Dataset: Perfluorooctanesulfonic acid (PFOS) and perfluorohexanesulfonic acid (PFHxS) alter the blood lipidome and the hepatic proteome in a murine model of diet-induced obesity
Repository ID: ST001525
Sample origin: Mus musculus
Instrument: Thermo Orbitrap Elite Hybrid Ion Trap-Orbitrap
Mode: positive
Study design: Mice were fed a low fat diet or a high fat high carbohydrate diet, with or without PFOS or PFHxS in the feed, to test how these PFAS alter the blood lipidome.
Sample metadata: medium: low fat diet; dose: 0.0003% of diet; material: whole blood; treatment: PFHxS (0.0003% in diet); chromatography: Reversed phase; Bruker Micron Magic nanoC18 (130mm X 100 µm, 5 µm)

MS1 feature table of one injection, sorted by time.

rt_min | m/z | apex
53.25 | 730.159 | 1.0e3
53.30 | 924.269 | 1.1e4
53.30 | 674.296 | 2.1e3
53.30 | 431.068 | 2.0e3
53.30 | 758.535 | 1.8e3
53.30 | 724.440 | 1.7e3
53.30 | 947.220 | 1.2e3
53.30 | 838.197 | 1.0e3
53.42 | 788.616 | 2.9e3
53.42 | 539.953 | 2.3e3
53.42 | 431.092 | 1.8e3
53.42 | 668.413 | 1.4e3
53.42 | 672.153 | 8.3e2
53.49 | 949.220 | 8.9e2
53.49 | 1042.267 | 7.0e2
53.57 | 454.901 | 8.8e2
53.57 | 1188.307 | 7.9e2
53.57 | 817.259 | 7.7e2
53.63 | 932.223 | 7.9e2
53.63 | 761.205 | 6.9e2
53.74 | 760.202 | 9.0e2
53.78 | 929.246 | 7.4e2
53.82 | 926.248 | 1.5e3
53.82 | 479.333 | 6.6e2
53.88 | 703.215 | 8.6e2
53.88 | 1151.323 | 8.3e2
53.92 | 1076.306 | 7.6e2
54.05 | 694.429 | 6.9e2
54.08 | 430.888 | 2.4e3
54.10 | 432.885 | 1.9e3
